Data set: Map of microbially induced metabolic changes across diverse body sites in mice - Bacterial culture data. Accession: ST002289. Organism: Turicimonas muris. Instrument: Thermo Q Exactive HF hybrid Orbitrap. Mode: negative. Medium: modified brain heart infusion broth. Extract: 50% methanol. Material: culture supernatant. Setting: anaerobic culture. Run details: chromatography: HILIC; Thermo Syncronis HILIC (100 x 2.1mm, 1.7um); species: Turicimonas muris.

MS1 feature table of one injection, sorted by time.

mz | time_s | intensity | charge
100.926 | 194 | 2.8e4 | -
132.900 | 194 | 2.6e4 | -
74.962 | 194 | 2.2e4 | -
137.891 | 194 | 2.0e4 | -
136.051 | 194 | 2.0e4 | -
185.949 | 194 | 1.4e4 | -
129.016 | 194 | 1.3e4 | -
192.928 | 194 | 1.3e4 | -
243.967 | 194 | 1.3e4 | -
133.014 | 194 | 1.2e4 | -
56.995 | 194 | 9.3e3 | -
100.964 | 194 | 8.4e3 | -
109.040 | 194 | 7.7e3 | -
279.038 | 195 | 6.5e4 | 1
110.035 | 195 | 4.9e4 | -
251.921 | 195 | 3.2e4 | -
146.927 | 195 | 2.3e4 | -
311.048 | 195 | 1.3e4 | -
141.967 | 195 | 9.6e3 | -
351.845 | 195 | 8.0e3 | -
280.079 | 195 | 7.9e3 | -
100.952 | 196 | 3.0e4 | -
115.944 | 196 | 2.4e4 | -
500.782 | 196 | 1.3e4 | -
191.019 | 196 | 1.2e4 | -
187.097 | 196 | 9.3e3 | -
202.881 | 196 | 8.5e3 | -
244.847 | 196 | 8.0e4 | -
201.858 | 196 | 6.1e4 | -
295.735 | 196 | 4.2e4 | -
236.816 | 196 | 4.1e4 | -
235.819 | 196 | 3.0e4 | -
198.863 | 196 | 2.8e4 | -
194.905 | 196 | 2.7e4 | -
100.914 | 196 | 2.5e4 | -
115.943 | 196 | 2.4e4 | -
115.897 | 196 | 1.9e4 | -
128.928 | 196 | 1.6e4 | -
232.824 | 196 | 1.4e4 | -
144.955 | 196 | 1.4e4 | -
242.853 | 196 | 9.4e3 | -
255.790 | 196 | 7.7e3 | -
297.732 | 197 | 4.9e4 | 1
102.937 | 197 | 2.8e4 | -
214.107 | 197 | 2.6e4 | -
146.927 | 197 | 2.3e4 | -
182.988 | 197 | 2.1e4 | -
144.955 | 197 | 1.5e4 | -
245.848 | 197 | 1.5e4 | -
202.856 | 197 | 1.4e4 | -
253.793 | 197 | 1.4e4 | -
310.840 | 197 | 1.2e4 | -
132.923 | 197 | 1.1e4 | -
372.092 | 197 | 1.0e4 | -
237.816 | 197 | 9.5e3 | -
543.779 | 197 | 8.1e3 | -
173.925 | 198 | 4.3e4 | -
199.850 | 198 | 1.3e4 | -
129.936 | 198 | 1.2e4 | -
99.008 | 198 | 7.9e3 | -
333.081 | 199 | 4.9e4 | 1
189.920 | 199 | 1.2e4 | -
212.910 | 199 | 1.0e4 | -
187.022 | 199 | 9.9e3 | -
498.782 | 199 | 8.5e3 | -
100.952 | 199 | 3.3e4 | -
252.084 | 199 | 2.0e4 | -
315.118 | 199 | 1.6e4 | -
398.014 | 199 | 1.0e4 | -
130.087 | 200 | 3.0e4 | -
309.108 | 200 | 2.0e4 | 1
310.103 | 200 | 1.4e4 | -
337.100 | 200 | 1.2e4 | -
250.107 | 200 | 7.7e3 | -
212.092 | 201 | 6.2e4 | 1
100.914 | 201 | 3.3e4 | -
293.074 | 201 | 2.8e4 | -
115.897 | 201 | 2.6e4 | -
182.006 | 201 | 1.4e4 | -
144.890 | 202 | 1.5e4 | -
226.090 | 202 | 6.4e4 | 1
218.102 | 202 | 4.5e4 | 1
100.914 | 202 | 2.7e4 | -
263.102 | 202 | 1.4e4 | -
261.063 | 202 | 1.0e4 | -
243.043 | 202 | 7.9e3 | -
279.058 | 203 | 1.9e4 | -
219.076 | 203 | 7.9e3 | -
275.102 | 204 | 8.1e4 | 1
118.926 | 204 | 1.2e4 | -
145.050 | 206 | 8.4e3 | -
115.897 | 207 | 1.9e4 | -
248.843 | 207 | 1.4e4 | -
121.981 | 208 | 3.6e4 | -
109.999 | 208 | 3.2e4 | -
281.074 | 208 | 1.2e4 | -
125.928 | 208 | 9.4e3 | -
209.066 | 208 | 8.2e3 | -
107.956 | 208 | 1.5e4 | -
250.071 | 208 | 8.8e3 | -
